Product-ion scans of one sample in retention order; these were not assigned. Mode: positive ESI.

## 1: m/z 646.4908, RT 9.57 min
646.4923 100; 284.8105 9; 321.2390 7; 162.9152 6; 361.2948 6; 507.4344 6; 166.1226 5; 187.0928 5; 97.0986 5; 156.0302 5; 443.1370 5; 495.9485 5; 95.0858 5; 221.0826 5; 235.8996 5; 239.2298 5; 294.9302 5; 165.0943 5; 643.4814 5; 124.0849 5; 479.3220 5; 293.2054 4; 322.2005 4; 508.4431 4; 267.1994 4; 316.9981 4; 322.2433 4; 123.1126 4; 135.1163 4; 140.9001 4; 331.1171 4; 109.1171 4; 240.8744 4; 505.4981 4; 535.7281 4; 550.5004 4

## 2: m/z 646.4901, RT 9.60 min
646.4920 100; 509.4594 18; 107.0609 6; 337.1048 6; 228.1307 6; 140.9355 6; 242.8467 6; 431.3992 5; 190.8979 5; 125.0922 5; 173.1328 5; 346.7641 5; 490.9590 5; 317.1365 5; 162.9076 5; 618.3819 5; 305.2435 5; 322.2398 5; 369.7872 4; 429.9884 4; 435.3012 4; 617.5270 4; 123.1148 4; 229.1466 4; 477.2962 4; 118.0900 4; 507.4257 4; 262.1289 4; 299.0477 4; 479.4526 4; 183.1766 4; 361.3123 4; 443.1489 4; 89.0613 4; 186.2157 4; 207.1007 4

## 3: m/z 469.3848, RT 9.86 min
469.3850 100; 466.5424 13; 467.5406 9; 230.0744 9; 374.8270 8; 107.0260 8; 104.9673 7; 303.1558 7; 424.3561 7; 199.0732 7; 202.1702 6; 467.3679 6; 208.1662 6; 165.1224 6; 300.1350 6; 101.0696 6; 109.0985 6; 243.1907 6; 172.0961 6; 239.9653 5; 279.8953 5; 426.2209 5; 327.1469 5; 139.1174 5; 164.9896 5; 251.0492 5; 256.0723 5; 408.0589 5; 263.8375 5; 467.2789 5; 311.9471 5; 305.2255 5; 327.0426 5; 213.1138 4; 288.1358 4; 308.8024 4

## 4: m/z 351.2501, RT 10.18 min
349.1831 100; 148.0908 92; 107.0878 91; 312.2071 73; 203.1438 71; 241.1462 71; 304.2749 71; 140.9073 70; 174.1309 70; 86.0945 69; 227.1382 69; 284.2420 69; 142.1203 67; 277.1818 67; 199.0020 65; 181.9521 64; 294.0334 64; 201.1598 61; 229.8876 61; 298.3060 60; 303.1213 60; 284.2956 59; 325.2049 58; 184.0576 56; 189.1268 56; 292.2365 56; 347.4162 56; 314.0678 54; 150.0576 52; 309.1415 52; 126.0702 51; 230.1408 51; 306.2683 51; 123.0421 48; 294.1391 48; 242.2525 46

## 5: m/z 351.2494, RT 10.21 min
130.0948 100; 98.9823 97; 298.3060 86; 312.2001 86; 181.9574 85; 190.9051 82; 159.1194 81; 184.1196 79; 185.0919 78; 217.1958 78; 274.0896 74; 315.1816 74; 214.2558 67; 228.0919 67; 284.2885 67; 168.0008 64; 309.1765 64; 349.1749 64; 349.3046 63; 313.2124 60; 153.9418 59; 215.1704 59; 261.1486 59; 284.3018 59; 307.1631 59; 167.0361 58; 163.1083 55; 205.1631 53; 167.0849 52; 223.1090 52; 235.2073 49; 306.2475 48; 173.0755 42; 306.1919 42

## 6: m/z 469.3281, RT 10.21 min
469.3222 100; 301.0554 61; 245.1228 52; 299.1546 46; 388.2921 46; 274.8042 45; 124.1094 44; 174.9924 44; 440.8975 42; 200.9907 41; 254.9033 40; 327.2298 39; 427.1577 39; 299.1202 38; 215.0305 37; 200.1602 36; 301.1589 35; 138.9136 35; 143.0057 35; 303.0591 35; 345.2337 34; 413.8115 34; 168.0343 33; 235.1463 33; 329.1829 33; 229.1438 31; 274.0830 31; 428.1812 31; 467.1461 31; 467.2694 31; 184.9729 30; 211.0528 29; 149.1386 28; 435.2519 28; 263.0923 27; 426.3611 27

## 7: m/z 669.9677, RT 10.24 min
669.9692 100; 667.3937 48; 622.0369 23; 668.3946 22; 668.4129 21; 95.0607 19; 233.1293 18; 162.0564 18; 274.1067 17; 165.9589 17; 490.9373 17; 234.0198 17; 225.2279 16; 247.0591 16; 150.0624 16; 571.8351 16; 147.1137 16; 151.0136 16; 375.9015 15; 623.0203 15; 129.9858 15; 178.1300 15; 285.8158 15; 286.3100 15; 393.2967 15; 158.9616 14; 161.0811 14; 493.2743 14; 176.0720 14; 284.8100 14; 491.9948 14; 203.1748 13; 301.2242 13; 313.1454 13; 315.6584 13; 335.2171 13

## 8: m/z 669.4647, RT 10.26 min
669.4610 100; 327.2207 19; 667.3939 16; 284.8081 15; 233.1236 14; 622.0297 12; 148.0917 10; 357.2059 10; 227.1381 9; 231.2034 9; 99.0772 9; 219.0502 9; 181.9413 8; 211.1509 8; 248.2133 8; 393.0655 8; 362.2237 8; 284.8488 8; 354.9831 8; 177.1154 8; 311.3050 8; 95.8706 8; 427.2889 8; 623.3102 8; 120.9585 7; 345.2217 7; 619.4058 7; 270.9655 7; 162.9153 7; 273.9381 7; 439.3835 7; 524.4797 7; 229.1046 7; 413.0532 7; 532.4484 7; 571.4217 7

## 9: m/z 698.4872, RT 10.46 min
698.4859 100; 90.9737 9; 664.2175 9; 197.1932 9; 218.0736 9; 177.1684 8; 397.1512 8; 190.8973 8; 392.9278 8; 115.1109 8; 158.9615 8; 397.2146 8; 403.3668 8; 531.3439 8; 639.1012 8; 429.2679 8; 316.8463 8; 339.1410 8; 557.4673 8; 200.8526 8; 413.2838 8; 166.1048 7; 206.8975 7; 272.1941 7; 695.4167 7; 325.2014 7; 175.1212 7; 354.9859 7; 303.1629 7; 281.0806 7; 283.2643 7; 294.9442 7; 315.1866 7; 123.0488 6; 401.2338 6; 695.5464 6

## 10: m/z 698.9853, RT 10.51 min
698.9855 100; 627.5807 15; 192.9014 14; 457.2277 13; 327.1291 13; 88.9977 12; 115.1131 12; 327.2240 11; 311.1368 11; 479.2921 11; 696.4003 11; 239.1040 11; 697.4503 11; 362.1406 11; 384.2760 11; 85.1014 10; 288.9463 10; 427.2950 10; 218.0755 10; 323.1935 10; 363.1816 10; 254.8144 10; 531.4676 10; 347.2791 9; 649.5353 9; 162.0134 9; 398.9040 9; 416.1050 9; 373.2477 9; 246.0729 9; 343.2220 9; 461.1336 9; 653.5588 9; 676.7037 9; 173.1592 8; 235.9914 8

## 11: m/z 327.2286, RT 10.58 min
327.2286 100; 230.1410 20; 165.0000 19; 325.2190 16; 294.8385 16; 90.9782 15; 236.9036 14; 197.1319 14; 158.9641 13; 285.2249 13; 309.1871 13; 228.1521 13; 226.2226 12; 257.1074 12; 284.2938 12; 195.1748 12; 158.1548 11; 192.8767 11; 186.2268 10; 217.8936 10; 243.8858 10; 325.3179 10; 118.9666 10; 242.0176 10; 261.9073 10; 199.0791 9; 279.1313 9; 210.1817 9; 235.8901 9; 201.1627 9; 190.9024 9; 174.8584 8; 230.8652 8; 272.1483 8; 180.8759 8; 220.8613 8

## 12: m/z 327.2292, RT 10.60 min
327.2303 100; 124.0896 19; 158.9654 18; 177.0390 12; 261.8917 12; 230.8759 11; 158.9967 11; 158.1557 10; 192.8778 10; 220.8762 10; 149.0951 9; 130.1197 9; 213.8867 9; 158.0184 8; 154.1050 8; 203.1043 8; 285.1865 8; 285.2989 8; 240.8749 8; 239.8795 8; 243.8829 7; 325.2662 7; 239.1350 7; 251.1283 7; 210.8827 7; 310.3102 7; 217.8879 7; 254.0600 7; 190.9025 7; 222.8569 7; 253.9111 7; 214.0175 6; 98.9566 6; 325.2107 6; 133.9730 6; 202.0632 6

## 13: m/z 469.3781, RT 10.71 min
469.3814 100; 287.1736 29; 301.1538 13; 281.0605 11; 467.5112 10; 101.0676 10; 284.8321 10; 288.9598 10; 120.9913 10; 211.1452 9; 271.0867 9; 280.8140 9; 467.4146 9; 195.9919 9; 421.2425 9; 200.2389 8; 158.0355 8; 181.9601 8; 147.0800 8; 323.1327 8; 186.9827 8; 190.0409 8; 148.9226 7; 214.0900 7; 227.1712 7; 343.2311 7; 351.2505 7; 384.2916 7; 181.0389 7; 337.1671 7; 377.1861 7; 169.1053 7; 191.0369 7; 301.2140 7; 426.2256 7; 279.0414 7

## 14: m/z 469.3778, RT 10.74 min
469.3837 100; 287.1716 25; 218.0755 18; 90.9794 12; 163.0031 12; 415.2702 11; 80.9451 11; 104.9724 11; 303.9040 11; 164.0057 10; 288.1697 10; 303.1144 10; 383.1313 9; 159.9630 9; 170.0994 9; 333.2041 9; 176.0589 8; 177.0441 8; 467.2578 8; 271.0933 8; 304.0634 8; 324.0410 8; 340.9921 8; 306.0667 8; 466.4203 8; 375.2083 8; 191.1001 8; 232.0536 8; 254.1612 8; 337.2219 8; 467.4135 8; 147.0029 7; 298.8109 7; 412.0360 7; 184.9026 7; 318.0504 7

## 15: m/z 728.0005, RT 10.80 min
728.0070 100; 181.9488 41; 685.4348 41; 345.1158 29; 163.9829 28; 373.2307 28; 173.1515 27; 82.9497 25; 146.0430 25; 257.0947 25; 425.1556 24; 180.8760 23; 406.3268 23; 447.2733 23; 488.0573 22; 293.9417 22; 344.2148 22; 160.0009 21; 184.8838 20; 579.3517 20; 725.4760 20; 374.2239 19; 389.2056 19; 559.2103 19; 179.0228 19; 282.0981 19; 371.1882 19; 176.1329 18; 221.0032 18; 561.3699 18; 133.0840 18; 342.7565 18; 430.0675 17; 346.2134 17; 434.1167 17; 177.0522 16

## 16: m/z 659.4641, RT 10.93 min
659.4629 100; 363.1932 8; 367.9553 8; 419.2523 8; 491.3123 8; 151.0015 7; 204.0742 7; 273.1363 7; 327.2372 7; 351.1313 7; 90.9757 6; 243.0733 6; 325.1657 6; 133.0863 6; 265.1406 6; 288.9904 6; 357.1650 6; 443.1420 6; 321.1743 6; 301.2039 6; 292.2401 6; 625.4368 6; 639.5740 6; 178.8925 6; 277.0033 6; 393.2433 6; 165.1712 5; 147.0054 5; 184.8981 5; 216.9191 5; 218.9189 5; 338.9911 5; 365.2683 5; 422.9983 5; 158.9637 5; 269.0193 5

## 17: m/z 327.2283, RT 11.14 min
327.2289 100; 325.2098 23; 238.8832 18; 235.8941 16; 244.8829 15; 82.9497 15; 212.8776 15; 232.8609 15; 231.8632 14; 210.8861 14; 190.9018 13; 130.0948 12; 237.1566 11; 90.9757 11; 130.9961 11; 171.9713 11; 233.8936 11; 100.9559 11; 216.8873 11; 246.8971 11; 116.9750 10; 233.0937 10; 263.8961 10; 279.8393 10; 141.0657 10; 192.8715 10; 117.9633 10; 136.9807 10; 119.9704 10; 199.8934 9; 215.8905 9; 217.8849 9; 218.8955 9; 174.8690 9; 231.1252 9; 241.1434 9

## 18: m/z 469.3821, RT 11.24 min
469.3868 100; 302.9731 22; 467.5337 21; 355.2548 20; 272.8181 16; 219.0721 14; 189.0178 14; 301.2215 13; 101.0718 13; 107.0489 13; 327.2340 13; 167.0364 13; 148.0026 13; 342.2198 13; 399.3098 13; 194.0547 13; 119.9749 12; 200.1184 12; 222.1307 12; 375.2552 12; 199.0118 12; 257.1460 12; 202.9346 11; 428.3754 11; 168.0321 11; 429.3469 11; 211.0272 11; 214.2504 11; 295.0267 11; 298.0217 11; 135.0117 10; 347.1946 10; 427.1585 10; 163.0045 10; 246.0172 10; 254.9196 10

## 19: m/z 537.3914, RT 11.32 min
537.3912 100; 535.3276 23; 325.2224 9; 327.2140 8; 319.7904 8; 401.1310 6; 363.7910 5; 115.9636 5; 329.2435 5; 158.9640 5; 463.1471 5; 218.9956 5; 301.2054 5; 184.9057 5; 315.1332 5; 288.1432 5; 426.7938 5; 190.0495 5; 318.7781 5; 302.1436 4; 177.1634 4; 401.0594 4; 163.0071 4; 177.0444 4; 231.1163 4; 257.1141 4; 272.9395 4; 343.2133 4; 388.3947 4; 475.3930 4; 328.2127 4; 371.1081 4; 220.9532 4; 300.9008 4; 369.2014 4; 425.1396 4

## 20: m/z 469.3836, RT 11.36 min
469.3849 100; 263.8639 13; 421.2076 13; 215.0189 12; 153.0186 12; 90.9758 11; 174.9913 11; 189.0150 11; 338.0552 11; 219.0279 11; 227.0517 11; 231.0649 11; 111.1157 11; 357.1841 11; 373.2286 11; 188.9795 10; 384.9979 10; 146.1055 10; 104.9736 10; 211.0416 10; 278.0765 10; 309.1350 9; 301.0490 9; 387.2203 9; 467.2628 9; 100.1129 9; 113.1299 9; 161.0234 9; 342.1870 9; 343.2230 9; 167.9934 9; 285.0104 8; 327.2195 8; 287.9610 8; 385.1890 8; 234.1450 8

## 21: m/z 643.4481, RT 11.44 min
575.4615 100; 576.4658 40; 333.2434 19; 90.9815 10; 327.2412 9; 343.2245 9; 111.1178 9; 643.4414 9; 352.2612 9; 315.1297 9; 339.2002 9; 431.2601 9; 577.4675 9; 640.4202 9; 309.1561 8; 354.1702 8; 233.1727 8; 372.1658 8; 515.2938 8; 181.9471 8; 492.3621 8; 124.0875 8; 315.1885 7; 177.1079 7; 226.9470 7; 553.2338 7; 578.4819 7; 211.0417 7; 283.0842 7; 371.2283 7; 374.2354 7; 575.3833 7; 583.3254 7; 145.9038 7; 445.9925 7; 437.1251 6

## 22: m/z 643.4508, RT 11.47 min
575.4617 100; 576.4697 47; 327.2263 33; 343.2281 20; 329.2543 13; 641.5670 13; 641.5217 11; 373.2420 11; 578.4775 11; 413.8746 11; 244.2215 10; 146.9140 10; 310.7728 10; 437.1656 10; 493.4167 10; 367.1707 10; 163.0730 9; 380.2544 9; 412.2426 9; 575.6741 9; 311.2559 9; 374.2432 9; 255.0529 9; 341.2166 9; 507.2172 9; 554.8526 9; 361.3285 8; 433.1899 8; 443.3141 8; 552.5654 8; 355.1696 8; 598.4098 8; 200.0565 8; 317.2858 8; 641.4260 8; 298.9695 8

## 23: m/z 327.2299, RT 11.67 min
327.2288 100; 215.8893 23; 233.8979 21; 243.8831 17; 117.9572 17; 210.8770 16; 235.8942 15; 245.0297 14; 234.9082 13; 246.9595 13; 216.8838 13; 217.8839 12; 228.8949 12; 325.2085 12; 193.0121 11; 261.9019 10; 325.3308 10; 115.9634 10; 232.8415 9; 257.1076 9; 310.2963 9; 100.9539 9; 191.1059 9; 116.9685 9; 118.9732 9; 234.9425 9; 143.0034 8; 232.8469 8; 176.8540 8; 220.8718 8; 237.8887 8; 133.0474 8; 223.0380 8; 230.8749 8; 232.8725 8; 190.9081 8

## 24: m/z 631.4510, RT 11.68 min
563.4624 100; 564.4671 43; 90.9781 12; 299.2580 11; 265.2159 9; 321.2528 9; 321.0142 9; 565.4646 8; 187.0280 8; 221.0210 7; 328.2325 7; 622.0644 7; 569.3766 7; 243.1323 7; 622.0109 7; 133.1185 7; 629.5160 7; 307.0589 6; 460.0037 6; 119.9508 6; 162.9994 6; 243.2346 6; 559.1166 6; 563.5482 6; 174.9400 6; 437.0125 6; 104.0082 6; 210.1156 5; 258.1317 5; 301.0316 5; 419.1969 5; 557.4727 5; 327.2158 5; 580.0028 5; 594.9572 5; 551.5889 5

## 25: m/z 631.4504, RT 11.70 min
563.4663 100; 564.4691 66; 565.4713 21; 622.0238 15; 329.2492 14; 239.1504 11; 215.0190 11; 619.1347 10; 470.4605 10; 272.0862 9; 152.9694 9; 201.0135 9; 343.2242 9; 90.9730 8; 321.2368 8; 597.3984 8; 552.3687 8; 158.9642 8; 314.1598 8; 629.6646 8; 423.2765 8; 300.2584 7; 131.0010 7; 245.0297 7; 301.1178 7; 623.4502 7; 133.0841 7; 299.2638 7; 461.1768 7; 564.8370 7; 333.2081 7; 629.4493 7; 214.0466 6; 629.3105 6; 560.3156 6; 567.1779 6

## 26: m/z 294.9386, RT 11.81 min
115.9643 100; 117.9598 77; 119.9544 27; 133.9747 20; 247.9680 18; 158.9636 16; 131.0081 16; 98.9666 13; 94.9428 12; 275.1180 12; 211.9430 12; 137.0646 11; 226.1692 11; 116.9695 11; 255.1293 11; 117.9889 11; 229.9548 10; 254.1682 9; 136.0310 9; 117.8745 9; 118.9625 9; 224.0786 9; 182.0464 9; 125.9523 8; 157.9860 8; 50.8944 8; 132.9467 8; 231.9452 8; 237.1174 8; 168.0016 8; 210.1159 8; 248.2297 6; 254.2759 6; 119.0818 6; 179.9898 6

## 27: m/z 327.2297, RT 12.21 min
327.2296 100; 215.8894 38; 243.8886 28; 325.2108 20; 235.8968 19; 158.9666 18; 202.8687 18; 228.8961 17; 220.8759 17; 238.8730 16; 115.9630 16; 192.8715 16; 256.8881 14; 233.9017 12; 251.9087 12; 253.9046 12; 133.9847 11; 239.8799 11; 90.9761 11; 152.9819 11; 222.8667 11; 230.8899 10; 172.0028 10; 269.0622 9; 193.0013 9; 255.9173 9; 186.8761 9; 198.9982 9; 252.9136 9; 279.0422 8; 98.9627 8; 217.9411 8; 283.3253 8; 117.9630 8; 217.1495 8; 229.8991 8

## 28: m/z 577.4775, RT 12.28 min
577.4834 100; 373.2308 75; 325.2127 55; 280.1888 43; 575.4006 43; 90.9777 38; 331.0711 36; 574.5302 36; 328.2361 35; 247.2063 33; 359.0387 33; 534.6629 32; 138.1044 31; 198.8439 31; 362.3003 31; 460.4817 31; 249.0508 31; 271.1331 30; 299.2677 29; 335.2507 29; 341.1249 29; 313.2799 28; 205.1037 27; 242.0705 27; 273.2221 27; 575.5394 27; 170.9641 26; 366.1773 26; 301.2078 26; 343.2246 26; 378.1449 26; 280.2287 25; 382.1406 25; 317.1690 24; 412.3112 23; 443.1635 23

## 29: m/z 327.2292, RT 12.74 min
327.2271 100; 90.9778 33; 210.8825 32; 233.8988 31; 235.8939 30; 243.8830 29; 228.8926 21; 215.8891 20; 325.2095 20; 217.8847 18; 261.8960 14; 194.8697 14; 238.8794 14; 255.9267 12; 115.9628 12; 239.8839 11; 116.9655 11; 161.0134 10; 158.9671 10; 245.8842 10; 254.0857 10; 308.1295 10; 253.9494 10; 196.8420 10; 263.8926 10; 205.8674 9; 296.3119 9; 246.9098 9; 149.0322 9; 230.8932 9; 216.8918 9; 240.8875 8; 244.8753 8; 242.8722 8; 281.8917 8; 213.8800 8

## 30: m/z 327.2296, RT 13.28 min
327.2290 100; 220.8694 26; 117.9559 21; 215.8883 20; 126.9684 19; 325.2135 18; 232.8616 17; 116.9711 17; 233.8978 17; 238.8820 15; 251.9074 15; 228.8996 14; 76.9332 14; 222.8609 14; 115.9624 13; 202.8785 12; 246.9008 12; 210.8873 11; 261.8997 11; 185.8740 11; 230.1176 11; 185.1304 11; 203.8761 11; 219.9059 11; 235.8898 11; 214.8826 10; 231.8567 10; 116.9936 10; 217.8870 10; 133.9802 10; 190.9909 10; 266.2462 9; 204.8611 9; 251.9518 9; 256.8902 9; 91.0518 9

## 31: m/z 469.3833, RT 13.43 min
469.3852 100; 188.0081 17; 288.9334 16; 301.2216 15; 466.5284 14; 287.1758 13; 184.9841 13; 158.9643 13; 124.0954 13; 190.8972 12; 332.1353 12; 231.2584 12; 421.2688 12; 324.2349 11; 411.4198 11; 296.1203 11; 467.5392 11; 311.1761 11; 401.1272 11; 189.0452 11; 267.1060 11; 147.9615 10; 195.0002 10; 311.0288 10; 337.1935 10; 153.0212 10; 195.9646 10; 229.0841 10; 236.9701 10; 401.2626 10; 239.9167 10; 339.1624 10; 115.0579 10; 162.0442 10; 233.0423 10; 329.2833 10

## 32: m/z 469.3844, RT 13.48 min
469.3857 100; 301.2085 18; 421.3090 12; 191.0082 11; 267.0871 11; 201.0423 10; 362.2140 10; 369.1778 10; 289.2787 10; 343.2326 10; 467.5161 10; 274.1302 9; 357.2076 9; 195.0755 9; 176.0623 9; 184.8870 9; 467.3499 9; 98.9866 9; 191.8931 9; 365.0455 9; 467.4372 9; 355.2518 8; 431.1909 8; 466.5453 8; 253.9405 8; 367.0687 8; 467.5433 8; 329.2082 8; 424.2967 8; 427.3238 8; 385.2017 8; 467.2188 8; 269.0821 8; 297.1068 8; 339.1790 8; 219.0373 7

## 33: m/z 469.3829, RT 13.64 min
469.3820 100; 330.2401 13; 467.5349 13; 258.0364 12; 104.0127 11; 327.2379 11; 174.8273 11; 186.9957 11; 176.0621 11; 189.0153 10; 298.9424 10; 151.0128 10; 466.5242 10; 203.2351 10; 165.0158 9; 333.1543 9; 315.1830 9; 428.1784 9; 134.0262 9; 214.0121 9; 231.2435 9; 301.0770 9; 422.2638 9; 427.3521 9; 284.8229 9; 203.0198 9; 165.0566 8; 401.2828 8; 299.1211 8; 301.2073 8; 90.9721 7; 143.0085 7; 271.1727 7; 315.2289 7; 467.2457 7; 233.1032 7

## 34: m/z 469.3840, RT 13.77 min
469.3876 100; 90.9778 17; 466.5309 17; 467.5367 16; 198.9983 14; 218.0554 14; 239.1601 13; 176.9838 13; 373.2599 12; 199.0291 12; 333.1325 12; 423.3018 12; 423.9524 12; 267.1030 11; 243.2226 11; 269.1536 11; 334.9490 11; 428.1825 11; 418.9576 11; 301.1356 10; 357.2034 10; 393.4059 10; 355.2487 9; 87.0454 9; 162.9963 9; 177.0843 9; 315.1900 9; 336.0668 9; 343.2248 9; 402.1912 9; 426.2679 9; 184.8867 9; 186.0184 9; 177.0076 8; 301.2115 8; 404.1628 8

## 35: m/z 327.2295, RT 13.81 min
327.2275 100; 245.8792 25; 235.8952 24; 158.9654 22; 215.8888 20; 116.9711 20; 217.8849 20; 230.8658 19; 243.8832 19; 118.9691 18; 213.8756 17; 203.8783 16; 184.9736 16; 104.0087 15; 128.9640 14; 238.8743 14; 202.8663 13; 100.9581 13; 325.2157 13; 251.9183 12; 221.1989 12; 90.9768 12; 212.8855 12; 233.8990 11; 120.9896 11; 192.8836 11; 234.9278 10; 325.1674 10; 211.8890 10; 261.8921 10; 98.9629 10; 120.9743 10; 194.8630 9; 222.8565 9; 127.9727 9; 160.0265 9

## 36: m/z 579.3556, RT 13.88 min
579.3538 100; 577.4067 21; 273.1797 17; 107.9621 16; 327.2273 15; 437.1897 15; 187.0692 15; 96.0170 13; 325.1558 13; 253.0478 13; 327.0583 13; 532.3817 13; 532.5514 12; 576.3394 12; 441.1829 12; 169.9937 12; 175.9540 12; 251.0092 12; 271.1139 11; 377.2723 11; 323.2017 11; 405.2426 11; 489.1438 11; 438.2110 11; 162.0595 11; 211.0449 10; 214.0791 10; 249.0009 10; 162.9946 10; 319.2331 10; 333.1581 10; 511.2370 10; 572.7694 10; 170.0559 10; 277.1331 10; 327.1697 10

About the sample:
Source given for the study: environmental samples
MS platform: maXis
Preparation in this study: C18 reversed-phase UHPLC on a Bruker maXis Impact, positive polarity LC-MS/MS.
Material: bacterial isolate
Setting: cave
Study: Cave Bacteria Metabolic Profiling
Repository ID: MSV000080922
